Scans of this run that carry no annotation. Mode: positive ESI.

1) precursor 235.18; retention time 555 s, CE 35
strong (>30%): 86.10

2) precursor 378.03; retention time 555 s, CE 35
strong (>30%): 309.96

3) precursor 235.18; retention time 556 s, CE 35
strong (>30%): 86.10

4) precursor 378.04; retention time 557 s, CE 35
strong (>30%): 309.97

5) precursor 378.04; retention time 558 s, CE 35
strong (>30%): 309.97

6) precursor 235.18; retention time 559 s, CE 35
strong (>30%): 86.16

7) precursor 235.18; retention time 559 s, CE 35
strong (>30%): 86.08

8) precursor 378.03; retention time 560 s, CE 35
strong (>30%): 309.94

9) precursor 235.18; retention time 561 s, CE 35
strong (>30%): 86.10

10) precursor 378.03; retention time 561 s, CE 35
strong (>30%): 309.97

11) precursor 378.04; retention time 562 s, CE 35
strong (>30%): 309.98

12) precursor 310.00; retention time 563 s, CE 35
strong (>30%): 246.06 267.95 282.01
medium (5-30%): 176.97 202.05 203.99 209.10 244.04 245.26 247.07

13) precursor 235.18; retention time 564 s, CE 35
strong (>30%): 86.10

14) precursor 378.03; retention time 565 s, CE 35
strong (>30%): 309.97

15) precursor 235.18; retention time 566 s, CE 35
strong (>30%): 86.10

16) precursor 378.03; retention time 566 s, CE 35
strong (>30%): 309.97

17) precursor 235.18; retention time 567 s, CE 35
strong (>30%): 86.10

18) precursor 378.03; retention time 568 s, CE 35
strong (>30%): 309.96

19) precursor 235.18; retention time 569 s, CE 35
strong (>30%): 86.12

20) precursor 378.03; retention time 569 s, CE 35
strong (>30%): 309.99

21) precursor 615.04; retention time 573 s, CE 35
strong (>30%): 422.97
medium (5-30%): 404.99

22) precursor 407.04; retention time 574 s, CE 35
strong (>30%): 215.06 388.98
medium (5-30%): 301.00 371.07

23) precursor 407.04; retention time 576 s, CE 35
strong (>30%): 215.02 388.95
medium (5-30%): 245.07 301.04 371.07
weak (<5%): 345.03

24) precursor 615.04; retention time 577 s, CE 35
strong (>30%): 422.94
medium (5-30%): 405.02

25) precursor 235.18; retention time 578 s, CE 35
strong (>30%): 86.11

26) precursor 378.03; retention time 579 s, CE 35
strong (>30%): 309.97

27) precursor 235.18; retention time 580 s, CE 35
strong (>30%): 86.09

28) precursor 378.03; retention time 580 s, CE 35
strong (>30%): 309.98

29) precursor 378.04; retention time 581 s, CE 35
strong (>30%): 309.98

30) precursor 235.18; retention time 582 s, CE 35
strong (>30%): 86.10

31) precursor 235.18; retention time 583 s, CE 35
strong (>30%): 86.09

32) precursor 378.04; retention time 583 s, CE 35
strong (>30%): 309.95

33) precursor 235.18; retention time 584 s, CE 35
strong (>30%): 86.09

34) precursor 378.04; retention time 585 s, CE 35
strong (>30%): 309.97

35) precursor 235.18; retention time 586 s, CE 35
strong (>30%): 86.09

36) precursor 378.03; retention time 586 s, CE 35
strong (>30%): 309.96

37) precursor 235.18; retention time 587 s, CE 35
strong (>30%): 86.09

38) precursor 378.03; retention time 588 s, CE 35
strong (>30%): 309.94

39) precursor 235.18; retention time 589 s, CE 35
strong (>30%): 86.12

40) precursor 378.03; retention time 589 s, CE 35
strong (>30%): 309.97

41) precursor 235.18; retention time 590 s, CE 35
strong (>30%): 86.11

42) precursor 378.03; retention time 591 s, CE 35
strong (>30%): 309.97

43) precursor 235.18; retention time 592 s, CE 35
strong (>30%): 86.12

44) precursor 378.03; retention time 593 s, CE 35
strong (>30%): 309.98

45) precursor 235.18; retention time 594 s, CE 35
strong (>30%): 86.11

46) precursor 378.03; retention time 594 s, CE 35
strong (>30%): 309.94

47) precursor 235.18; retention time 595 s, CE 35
strong (>30%): 86.11

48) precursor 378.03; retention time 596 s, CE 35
strong (>30%): 309.95

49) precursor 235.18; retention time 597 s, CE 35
strong (>30%): 86.19

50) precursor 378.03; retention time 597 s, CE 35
strong (>30%): 309.97

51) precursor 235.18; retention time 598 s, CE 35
strong (>30%): 86.11

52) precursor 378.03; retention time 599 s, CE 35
strong (>30%): 309.98

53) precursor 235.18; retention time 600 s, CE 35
strong (>30%): 86.10

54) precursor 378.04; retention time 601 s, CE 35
strong (>30%): 309.96

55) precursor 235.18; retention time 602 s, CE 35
strong (>30%): 86.10

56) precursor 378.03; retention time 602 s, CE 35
strong (>30%): 309.99

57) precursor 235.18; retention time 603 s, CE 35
strong (>30%): 86.20

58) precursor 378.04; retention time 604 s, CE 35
strong (>30%): 309.98

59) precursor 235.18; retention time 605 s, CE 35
strong (>30%): 86.10

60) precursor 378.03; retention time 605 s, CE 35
strong (>30%): 309.98

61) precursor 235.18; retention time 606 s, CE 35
strong (>30%): 86.11

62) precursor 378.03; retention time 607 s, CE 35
strong (>30%): 309.96

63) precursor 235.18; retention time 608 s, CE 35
strong (>30%): 86.10

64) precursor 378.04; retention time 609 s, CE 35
strong (>30%): 309.97

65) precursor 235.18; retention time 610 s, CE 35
strong (>30%): 86.10

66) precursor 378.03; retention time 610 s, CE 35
strong (>30%): 309.99

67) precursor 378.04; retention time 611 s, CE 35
strong (>30%): 309.99

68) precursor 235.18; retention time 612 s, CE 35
strong (>30%): 86.08

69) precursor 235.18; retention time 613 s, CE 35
strong (>30%): 86.10

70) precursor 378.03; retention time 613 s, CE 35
strong (>30%): 309.93

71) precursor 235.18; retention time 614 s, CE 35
strong (>30%): 86.12

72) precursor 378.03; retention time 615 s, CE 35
strong (>30%): 309.95

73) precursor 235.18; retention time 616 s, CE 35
strong (>30%): 86.11

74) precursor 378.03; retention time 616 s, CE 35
strong (>30%): 309.98

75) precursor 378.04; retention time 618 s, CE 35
strong (>30%): 309.99

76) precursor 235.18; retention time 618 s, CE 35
strong (>30%): 86.17

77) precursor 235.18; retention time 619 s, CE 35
strong (>30%): 86.09

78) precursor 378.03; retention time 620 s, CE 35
strong (>30%): 309.95

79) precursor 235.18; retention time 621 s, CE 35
strong (>30%): 86.10

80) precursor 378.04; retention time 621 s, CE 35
strong (>30%): 309.97

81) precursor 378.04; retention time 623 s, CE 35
strong (>30%): 309.99

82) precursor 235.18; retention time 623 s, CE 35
strong (>30%): 86.09

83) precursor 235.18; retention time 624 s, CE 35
strong (>30%): 86.10

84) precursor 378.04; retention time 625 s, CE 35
strong (>30%): 309.96

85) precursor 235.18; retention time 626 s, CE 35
strong (>30%): 86.11

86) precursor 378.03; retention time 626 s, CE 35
strong (>30%): 309.95

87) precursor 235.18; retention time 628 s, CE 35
strong (>30%): 86.11

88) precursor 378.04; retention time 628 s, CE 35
strong (>30%): 309.98

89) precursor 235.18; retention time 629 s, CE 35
strong (>30%): 86.07

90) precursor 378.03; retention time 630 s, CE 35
strong (>30%): 309.97

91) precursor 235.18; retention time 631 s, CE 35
strong (>30%): 86.11

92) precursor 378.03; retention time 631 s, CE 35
strong (>30%): 310.00

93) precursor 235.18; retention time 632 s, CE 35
strong (>30%): 86.10

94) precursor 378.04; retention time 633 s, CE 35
strong (>30%): 309.99

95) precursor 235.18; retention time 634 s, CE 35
strong (>30%): 86.20

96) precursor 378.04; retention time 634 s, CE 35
strong (>30%): 309.98

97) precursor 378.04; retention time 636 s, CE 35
strong (>30%): 309.97

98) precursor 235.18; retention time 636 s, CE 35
strong (>30%): 86.11

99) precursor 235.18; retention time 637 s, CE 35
strong (>30%): 86.12

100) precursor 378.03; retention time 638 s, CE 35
strong (>30%): 309.96

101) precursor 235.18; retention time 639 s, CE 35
strong (>30%): 86.11

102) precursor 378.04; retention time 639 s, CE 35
strong (>30%): 309.96

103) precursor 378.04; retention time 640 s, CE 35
strong (>30%): 309.93

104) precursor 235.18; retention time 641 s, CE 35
strong (>30%): 86.10

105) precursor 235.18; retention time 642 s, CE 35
strong (>30%): 86.07

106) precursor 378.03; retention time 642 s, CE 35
strong (>30%): 309.99

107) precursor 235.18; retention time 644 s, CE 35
strong (>30%): 86.11

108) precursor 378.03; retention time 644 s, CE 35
strong (>30%): 309.99

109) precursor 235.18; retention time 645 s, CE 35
strong (>30%): 86.08

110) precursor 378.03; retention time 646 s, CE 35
strong (>30%): 309.94

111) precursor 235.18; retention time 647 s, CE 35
strong (>30%): 86.12

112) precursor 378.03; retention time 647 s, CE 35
strong (>30%): 309.97

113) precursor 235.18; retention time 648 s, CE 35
strong (>30%): 86.10

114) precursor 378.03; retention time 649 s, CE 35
strong (>30%): 309.97

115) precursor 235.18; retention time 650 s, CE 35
strong (>30%): 86.13

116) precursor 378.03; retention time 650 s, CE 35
strong (>30%): 309.97

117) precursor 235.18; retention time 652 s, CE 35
strong (>30%): 86.10

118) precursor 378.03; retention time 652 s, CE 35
strong (>30%): 309.95

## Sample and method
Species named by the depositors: Hevea brasiliensis
Acquired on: LTQ-FT (Thermo Fisher Scientific)
Run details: organism: Hevea brasiliensis; isolate: KDRI2022_MSR1_SSP002; tissue: leaf
Study: Hevea brasiliensis leaf metabolite analysis
